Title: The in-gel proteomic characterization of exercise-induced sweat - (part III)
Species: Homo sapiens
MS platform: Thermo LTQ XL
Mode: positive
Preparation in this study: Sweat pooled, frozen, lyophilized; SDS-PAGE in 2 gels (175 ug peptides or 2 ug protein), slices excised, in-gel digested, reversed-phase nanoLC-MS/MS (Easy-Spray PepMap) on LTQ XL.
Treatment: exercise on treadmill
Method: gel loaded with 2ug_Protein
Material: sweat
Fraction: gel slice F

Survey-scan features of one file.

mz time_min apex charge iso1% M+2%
664.802 35.30 2.2e4 - - -
689.381 35.44 7.0e4 - - -
739.374 35.44 6.1e4 - - -
761.723 35.44 5.3e4 - - -
800.393 35.58 7.3e4 3 108 -
848.400 35.58 3.6e4 - - -
772.401 35.58 3.0e4 - - -
774.866 35.58 2.3e4 - - -
746.326 35.69 5.8e4 - - -
877.435 35.69 5.7e4 - - -
733.335 35.69 5.1e4 - - -
541.265 35.69 5.1e4 - - -
726.342 35.69 4.4e4 - - -
686.857 35.69 4.2e4 - - -
686.353 35.69 2.3e4 - - -
356.068 35.69 2.0e4 - - -
696.869 35.78 7.9e4 - - -
729.327 35.78 6.6e4 - - -
430.087 35.78 1.8e4 - - -
1006.493 35.88 4.8e4 - - -
760.368 35.88 4.0e4 - - -
865.430 35.88 2.7e4 - - -
1188.524 36.00 5.8e4 - - -
759.968 36.00 5.0e4 - - -
1141.622 36.00 5.0e4 - - -
663.866 36.00 4.9e4 2 61 -
627.369 36.00 3.9e4 - - -
511.456 36.13 1.6e4 - - -
794.904 36.27 2.7e4 - - -
1044.013 36.40 1.7e4 - - -
697.012 36.40 1.4e4 - - -
762.972 36.54 6.8e4 - - -
915.474 36.54 6.4e4 2 101 -
858.930 36.54 4.9e4 - - -
762.770 36.54 4.5e4 - - -
1007.494 36.54 4.0e4 - - -
763.171 36.54 3.8e4 - - -
903.684 36.54 3.0e4 - - -
903.936 36.54 2.5e4 - - -
373.280 36.54 2.4e4 - - -
722.948 36.54 1.8e4 - - -
740.399 36.68 6.6e4 - - -
1538.634 36.80 7.6e4 - - -
1042.508 36.80 7.3e4 - - -
1264.520 36.80 7.3e4 - - -
1101.457 36.80 5.3e4 - - -
901.375 36.80 5.1e4 - - -
978.498 36.80 2.1e4 - - -
1150.585 36.80 2.0e4 - - -
795.904 36.80 1.9e4 - - -
696.865 36.80 1.3e4 - - -
981.462 36.80 1.2e4 - - -
1090.578 36.80 1.2e4 - - -
1087.484 36.94 4.5e4 2 90 -
731.395 36.94 3.8e4 - - -
915.969 36.94 3.6e4 - - -
728.726 36.94 3.1e4 - - -
913.992 36.94 1.9e4 - - -
638.567 36.94 1.4e4 - - -
731.596 37.06 5.9e4 - - -
703.035 37.06 5.6e4 - - -
709.893 37.06 4.4e4 - - -
1155.015 37.06 4.3e4 2 100 -
896.409 37.06 3.6e4 - - -
731.996 37.06 3.5e4 - - -
814.433 37.06 3.2e4 - - -
542.958 37.06 2.4e4 - - -
881.097 37.18 6.1e4 3 160 -
886.474 37.31 7.8e4 2 70 -
802.029 37.31 4.6e4 3 97 -
1203.040 37.31 3.8e4 - - -
939.431 37.31 2.0e4 - - -
357.066 37.31 1.5e4 - - -
853.466 37.31 8.5e3 - - -
968.974 37.45 6.0e4 2 79 -
861.471 37.45 3.6e4 2 131 -
886.224 37.45 3.5e4 1 77 -
720.354 37.59 2.2e4 - - -
939.180 37.59 1.5e4 - - -
961.058 37.71 6.3e4 - - -
1201.823 37.71 3.2e4 - - -
796.694 37.71 2.5e4 - - -
1194.039 37.71 2.2e4 - - -
727.996 37.85 6.8e4 - - -
796.361 37.85 3.5e4 - - -
1569.975 37.99 6.3e4 3 186 -
1577.955 37.99 5.5e4 - - -
962.503 37.99 4.8e4 - - -
756.388 37.99 4.7e4 3 121 -
1142.588 37.99 4.2e4 2 148 -
1579.292 37.99 3.4e4 - - -
573.262 37.99 1.1e4 - - -
671.840 38.12 7.4e4 - - -
765.424 38.12 7.4e4 1 36 -
875.464 38.12 6.6e4 - - -
961.541 38.12 6.6e4 - - -
481.276 38.12 4.3e4 - - -
694.879 38.12 3.8e4 2 84 -
766.733 38.12 3.8e4 - - -
962.459 38.12 3.2e4 - - -
